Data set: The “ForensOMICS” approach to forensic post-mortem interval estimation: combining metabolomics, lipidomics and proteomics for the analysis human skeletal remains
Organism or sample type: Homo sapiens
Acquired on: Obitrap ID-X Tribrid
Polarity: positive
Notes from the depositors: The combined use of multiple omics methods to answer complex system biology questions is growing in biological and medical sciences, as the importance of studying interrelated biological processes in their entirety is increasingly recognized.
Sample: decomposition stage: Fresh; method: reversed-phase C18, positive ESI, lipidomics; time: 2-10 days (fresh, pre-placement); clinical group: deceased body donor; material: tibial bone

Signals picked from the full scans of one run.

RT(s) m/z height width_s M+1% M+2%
633 764.6733 2.5e6 8 - -
633 896.7839 1.2e6 11 - -
633 901.7682 5.9e5 18 - -
633 810.7174 2.7e6 6 59 -
633 909.6216 1.0e6 14 - -
633 741.6002 6.0e5 6 - -
633 538.0108 5.8e5 8 - -
634 727.6230 9.2e5 5 - -
634 1055.2971 7.4e5 5 88 59
635 841.6880 1.4e6 6 61 -
635 765.6780 1.2e6 8 - -
635 968.1651 1.1e6 4 - -
635 946.6535 9.4e5 8 - -
635 823.0750 7.8e5 6 - -
635 931.6348 7.3e5 14 - -
635 923.8092 7.2e5 12 - -
635 982.8219 6.6e5 13 - -
635 929.7938 6.6e5 10 - -
635 950.7239 6.4e5 6 - -
635 1054.2956 6.3e5 5 - -
635 920.6863 1.9e6 6 - -
635 852.7638 7.3e5 21 67 -
636 790.6893 1.2e6 9 62 -
636 980.8090 6.4e5 7 - -
636 745.5866 5.9e5 55 - -
636 504.3674 5.8e5 5 - -
636 925.7456 7.2e5 7 - -
637 567.0271 8.2e5 6 - -
637 986.8373 6.1e5 26 - -
638 879.7832 1.8e6 16 - -
638 804.6706 6.9e5 5 56 -
638 708.6289 2.8e6 5 48 -
638 664.6605 1.0e6 4 43 -
638 981.8194 8.1e5 8 - -
640 789.6790 1.7e6 6 - -
640 840.7275 7.6e5 4 - -
640 910.6251 8.4e5 10 - -
640 903.1291 7.6e5 9 - -
640 652.6602 7.3e5 5 - -
640 771.5528 7.1e5 11 - -
640 932.1364 7.0e5 14 - -
640 816.7050 7.0e5 11 - -
642 815.6945 8.7e5 7 - -
642 929.7196 8.3e5 13 - -
642 776.4875 5.9e5 10 - -
642 552.6861 6.0e5 9 - -
643 953.6497 7.0e5 6 - -
643 645.4974 5.6e5 15 - -
643 814.6913 1.5e6 7 - -
643 887.7303 1.5e6 11 - -
643 950.8358 1.1e6 29 - -
643 775.9855 1.0e6 8 - -
643 666.4662 7.9e5 7 - -
643 572.9331 7.3e5 11 - -
643 582.0374 7.0e5 6 - -
643 862.6715 6.1e5 3 - -
644 941.7692 1.4e6 12 - -
644 887.6089 1.4e6 8 - -
644 990.1778 9.6e5 5 - -
644 842.0249 7.9e5 15 - -
645 868.7872 1.7e6 7 - -
645 965.8490 9.9e5 10 - -
645 510.0332 7.6e5 6 - -
645 793.5649 7.1e5 6 - -
645 581.7023 6.0e5 5 - -
646 896.8137 6.2e5 6 - -
646 981.7324 5.9e5 5 - -
646 951.8404 7.0e5 25 - -
647 724.6449 2.0e6 7 45 -
648 539.7181 5.7e5 9 - -
648 919.7339 2.8e6 16 72 -
648 750.6602 1.8e6 6 53 28
648 850.7488 1.5e6 7 71 -
648 877.7674 1.4e6 11 - -
648 930.8095 1.3e6 9 - -
648 789.6130 9.2e5 3 - -
648 970.8389 6.5e5 14 - -
648 923.8381 6.0e5 3 - -
648 969.8259 5.7e5 21 - -
649 854.7429 1.7e6 6 - -
649 383.3317 9.4e5 3 - -
649 602.9445 7.7e5 3 - -
649 727.5267 5.8e5 18 - -
649 614.4478 6.5e5 3 - -
649 575.5032 6.2e5 11 - -
649 830.6867 6.0e5 5 54 -
649 776.6759 5.9e5 8 52 -
649 876.7645 2.2e6 19 - -
652 1129.3147 9.3e5 5 70 41
652 627.4360 6.4e5 5 - -
652 931.8126 9.2e5 24 - -
652 1128.3149 6.4e5 6 - -
652 628.4632 6.1e5 39 - -
653 902.7800 1.3e6 20 71 -
653 496.3850 5.8e5 56 - -
654 551.5034 8.3e5 7 - -
654 874.7854 1.5e6 10 84 -
655 601.5189 1.7e6 13 48 27
655 885.7818 1.2e6 16 - -
655 900.8020 9.1e5 9 88 -
655 972.8565 7.4e5 21 58 -
655 899.7634 2.5e6 41 - -
655 577.5190 6.5e5 16 - -
656 524.7087 1.2e6 7 - -
656 567.0275 9.9e5 5 - -
656 840.7075 7.6e5 7 50 -
656 710.6441 6.9e5 7 - -
656 680.8061 5.7e5 9 - -
657 842.7432 1.6e6 5 53 -
657 717.6003 1.1e6 6 51 -
658 856.7017 2.7e6 8 49 19
658 743.6157 2.6e6 7 - -
658 873.7531 2.2e6 10 - -
658 924.8167 7.9e5 13 - -
658 1082.8033 7.3e5 13 - -
658 920.7544 6.8e5 7 - -
658 808.7016 6.1e5 6 - -
658 830.6861 5.9e5 7 - -
658 847.7368 5.8e5 5 - -
658 873.7132 1.2e6 5 70 -
658 567.6959 6.2e5 11 - -
659 922.8070 2.7e6 6 68 -
660 744.6196 1.3e6 7 - -
660 874.7563 1.2e6 8 - -
660 946.6546 9.4e5 8 - -
660 581.7023 8.1e5 18 - -
660 678.6759 6.8e5 4 68 -
662 769.6313 3.0e6 8 54 -
662 883.7212 2.0e6 9 52 -
662 908.7333 1.3e6 7 74 -
662 900.7713 1.2e6 20 - -
662 823.0750 6.5e5 6 - -
662 843.7053 9.5e5 5 - -
662 613.0955 5.7e5 36 - -
664 598.4197 6.8e5 22 - -
664 795.6469 2.8e6 8 56 -
664 906.8105 2.2e6 8 59 -
664 483.3770 1.8e6 23 - -
664 932.8255 1.5e6 12 63 -
664 607.7639 1.4e6 5 - -
664 976.8517 1.3e6 12 - -
664 910.7471 1.1e6 7 - -
664 988.8536 9.9e5 8 47 -
664 452.3951 8.1e5 22 - -
664 880.7943 6.7e5 21 - -
664 612.5041 6.5e5 22 - -
664 906.6988 6.0e5 39 - -
664 611.3877 6.0e5 18 - -
664 776.5724 5.7e5 11 - -
665 948.8206 1.7e6 9 72 -
665 519.0427 1.5e6 16 - -
665 651.4559 1.4e6 11 - -
665 523.3357 7.7e5 11 - -
665 599.3799 7.2e5 15 62 -
665 911.7098 6.8e5 11 - -
666 931.6347 6.9e5 5 - -
667 821.6624 2.4e6 7 60 17
667 505.8916 1.8e6 33 - -
667 528.4063 1.1e6 26 - -
667 974.8372 8.7e5 11 - -
668 915.7638 7.2e5 11 - -
668 578.7476 6.6e5 12 - -
668 525.0438 6.5e5 6 - -
668 882.7736 6.5e5 9 - -
669 534.3872 9.0e5 21 - -
670 563.4031 2.0e6 34 - -
670 509.6991 9.2e5 23 - -
670 599.8818 5.8e5 16 - -
670 941.7779 2.4e6 10 55 -
670 537.6767 1.1e6 17 68 -
670 493.9852 7.5e5 7 - -
670 975.8401 7.1e5 12 - -
671 870.7507 2.9e6 7 58 18
671 847.6777 1.0e6 6 64 -
671 977.8554 9.5e5 6 63 -
671 665.7968 9.4e5 6 - -
671 367.3367 8.1e5 5 - -
671 990.8667 8.0e5 9 71 -
671 1002.8690 5.9e5 8 88 -
671 1186.8504 5.7e5 3 - -
673 726.6606 7.1e5 5 - -
673 752.6759 3.0e6 5 40 18
673 878.7798 1.5e6 10 - -
673 554.0594 1.2e6 32 - -
673 807.7254 9.4e5 8 - -
673 873.6928 7.5e5 5 60 -
673 823.0745 7.2e5 8 - -
673 683.5005 5.8e5 24 - -
676 646.4689 2.4e6 77 - -
676 535.9020 2.3e6 45 - -
676 806.7210 1.6e6 7 - -
676 682.6132 1.1e6 5 46 -
676 879.7829 1.0e6 7 - -
676 627.4364 7.3e5 15 - -
676 904.7954 1.5e6 9 69 -
676 710.6445 1.4e6 4 48 -
676 923.8436 1.0e6 17 - -
676 611.0535 8.3e5 6 - -
676 863.6728 5.8e5 5 50 -
677 894.7537 2.1e6 7 - -
677 568.7346 1.2e6 55 - -
677 642.1120 6.5e5 23 66 -
677 804.7071 2.9e6 8 53 -
677 858.7172 2.8e6 5 59 -
677 533.7180 2.3e6 20 - -
677 886.7457 1.9e6 5 61 -
677 832.7381 1.5e6 6 52 -
677 830.7222 1.1e6 9 - -
677 567.0272 1.0e6 7 - -
677 622.4397 9.7e5 25 - -
677 506.3930 7.7e5 29 - -
677 729.5917 7.2e5 19 - -
677 832.7009 6.1e5 3 - -
678 924.7777 2.8e6 10 - -
678 950.7991 2.2e6 9 75 -
678 592.7539 1.9e6 37 - -
678 524.3745 1.3e6 9 - -
678 927.7247 1.0e6 9 60 -
678 901.7093 9.3e5 6 44 -
678 950.8630 8.9e5 9 - -
678 656.7876 6.8e5 9 - -
678 974.8730 6.0e5 11 - -
680 491.3746 1.7e6 30 - -
680 508.3258 1.0e6 12 - -
680 594.9464 9.8e5 11 - -
680 483.8787 9.7e5 19 39 -
680 469.3613 9.6e5 28 68 -
680 504.3676 9.0e5 3 94 -
680 975.8779 6.0e5 12 - -
680 539.3840 1.5e6 14 - -
680 519.3771 1.2e6 14 - -
680 583.0757 1.1e6 26 - -
680 523.0014 1.1e6 20 - -
680 612.7611 8.5e5 14 - -
680 885.7890 7.7e5 14 47 -
680 641.7775 7.0e5 42 - -
680 569.0691 6.5e5 44 - -
680 831.7257 6.4e5 11 - -
681 927.7895 6.0e5 12 - -
681 976.8158 7.2e5 6 81 -
681 952.8051 6.8e5 10 - -
682 597.7510 1.1e6 9 27 -
682 708.5114 9.3e5 17 44 -
683 563.0686 2.4e6 26 - -
683 948.7850 1.4e6 10 86 -
683 616.9596 1.4e6 11 - -
683 646.9705 8.2e5 26 - -
683 596.3780 6.4e5 13 107 -
683 572.9336 6.4e5 13 - -
683 856.7384 6.0e5 8 - -
683 621.7703 1.6e6 11 89 -
684 527.9046 2.8e6 36 - -
684 513.8890 1.4e6 58 41 -
684 563.7374 1.1e6 14 - -
684 889.6882 9.1e5 6 63 -
685 912.7615 3.0e6 7 49 -
685 895.7552 1.0e6 9 - -
685 938.7800 1.3e6 7 68 -
685 770.7114 1.1e6 6 - -
686 745.6313 1.9e6 5 64 -
687 844.0843 2.3e6 7 61 -
687 945.6512 1.5e6 2 - -
687 552.3519 9.9e5 26 102 -
687 841.5233 7.6e5 17 82 -
687 863.5363 7.2e5 22 62 -
687 685.5653 6.2e5 5 - -
687 688.4349 6.0e5 21 - -
687 645.4960 5.8e5 5 - -
688 822.5726 1.6e6 5 - -
688 593.0880 1.2e6 5 - -
688 868.7865 1.2e6 6 - -
688 877.6647 1.0e6 5 - -
688 612.4266 9.9e5 39 - -
688 888.6114 8.3e5 3 - -
688 808.7375 7.3e5 6 - -
688 681.1403 6.0e5 6 - -
688 452.3586 5.7e5 10 - -
688 923.6373 2.0e6 4 - -
688 797.4970 1.1e6 8 - -
688 539.7186 6.9e5 30 - -
688 749.5396 6.4e5 16 - -
688 547.4725 5.6e5 6 - -
689 493.6508 9.6e5 14 - -
689 666.1312 8.9e5 6 - -
689 871.7367 9.3e5 5 - -
690 860.7684 9.9e5 9 - -
690 695.1465 5.8e5 13 - -
691 478.9749 8.6e5 2 - -
691 891.6650 6.1e5 5 58 -
691 840.6541 5.7e5 7 - -
692 903.1298 6.1e5 9 - -
692 875.7807 1.1e6 9 - -
692 1011.6890 6.9e5 6 - -
692 461.3642 5.9e5 25 - -
692 568.4780 5.9e5 56 - -
693 839.6497 5.7e5 9 - -
694 514.3913 6.2e5 7 - -
695 865.6672 6.4e5 7 - -
695 925.1404 6.3e5 4 - -
695 1034.2046 5.7e5 6 - -
695 548.3934 2.1e6 57 - -
696 523.0012 8.3e5 6 - -
696 592.4193 1.8e6 13 - -
696 804.7794 9.6e5 3 55 -
696 833.6385 9.4e5 7 - -
696 886.7841 7.3e5 6 - -
696 906.6981 6.9e5 13 - -
696 703.5380 6.6e5 22 - -
696 552.4837 6.1e5 6 - -
696 666.4663 6.0e5 28 - -
696 950.7252 6.0e5 20 - -
697 627.1019 7.2e5 5 - -
697 525.0434 5.9e5 13 - -
698 583.0755 1.1e6 24 - -
698 508.3257 9.6e5 12 - -
698 663.4541 1.9e6 2 48 -
698 680.4772 1.5e6 4 - -
699 952.8147 2.3e6 13 60 22
699 950.8016 2.5e6 13 66 -
699 578.4131 1.2e6 21 - -
699 877.7163 1.1e6 9 19 -
699 978.8320 9.9e5 13 69 -
700 901.7241 3.0e6 6 62 31
700 568.4004 1.4e6 3 - -
700 904.7954 9.9e5 8 52 -
700 929.7409 9.8e5 13 66 -
700 891.6829 6.1e5 7 - -
700 931.8141 6.1e5 11 - -
700 955.7566 5.8e5 4 93 -
700 920.7688 9.3e5 6 - -
701 932.8247 7.0e5 8 63 -
702 754.6914 1.2e6 5 57 -
702 785.6623 1.1e6 5 49 -
702 921.7719 6.4e5 7 - -
703 811.6778 2.3e6 5 52 16
703 930.8107 7.9e5 9 - -
703 906.8096 6.8e5 9 - -
704 837.6930 2.0e6 8 58 21
704 892.7064 9.5e5 5 56 -
705 940.7949 1.5e6 6 57 28
705 930.7434 5.9e5 6 - -
705 890.7766 2.0e6 2 - -
705 917.7173 7.9e5 6 82 -
706 891.7027 1.6e6 5 - -
706 596.7124 6.0e5 11 - -
708 863.7084 1.1e6 8 80 -
708 578.0783 2.2e6 23 - -
708 651.7900 7.3e5 12 - -
708 701.6303 7.0e5 13 - -
708 705.5823 6.5e5 9 55 -
708 504.3674 6.3e5 10 - -
711 886.7840 1.8e6 7 62 -
712 513.3872 2.8e6 69 - -
712 884.7688 2.8e6 6 55 -
712 577.7439 2.6e6 25 - -
712 700.6270 1.8e6 15 - -
712 636.4458 1.3e6 27 - -
712 524.3742 1.2e6 9 - -
712 728.6582 1.2e6 11 - -
712 642.1121 1.1e6 9 - -
712 598.0856 1.1e6 5 - -
712 909.6224 9.9e5 3 - -
712 491.8761 9.9e5 20 - -
712 729.6613 9.2e5 5 - -
712 637.1144 9.1e5 10 - -
712 708.5113 8.8e5 5 48 -
712 912.8020 7.6e5 4 77 -
712 948.8009 7.2e5 3 63 -
712 658.4746 5.8e5 7 - -
712 534.0525 1.8e6 25 - -
712 607.0948 1.7e6 26 - -
712 550.4189 1.7e6 25 - -
712 553.7251 1.6e6 8 - -
712 583.4100 1.1e6 10 - -
712 927.7398 1.0e6 3 59 -
712 554.3931 9.2e5 4 - -
712 508.6603 7.5e5 8 54 -
712 705.5136 6.3e5 8 - -
713 539.0495 1.2e6 15 - -
713 504.7020 6.6e5 6 - -
714 510.0332 7.4e5 11 - -
714 938.7798 7.4e5 9 87 -
715 945.6509 1.5e6 4 91 -
715 968.1654 1.3e6 5 - -
715 954.1493 8.9e5 5 - -
715 801.0620 8.9e5 8 - -
715 836.7676 7.3e5 5 70 -
715 771.5534 6.2e5 5 - -
716 866.0972 2.1e6 9 - -
716 753.4710 1.8e6 8 - -
716 924.1388 1.8e6 3 61 -
716 887.6086 1.6e6 4 96 -
716 797.4971 1.5e6 3 52 -
716 910.1232 1.3e6 8 65 -
716 990.1775 9.0e5 3 - -
716 841.6673 8.8e5 6 - -
716 521.4567 1.2e6 4 - -
716 1053.7691 1.2e6 4 29 -
716 842.0246 8.8e5 11 - -
716 773.6623 7.9e5 4 71 -
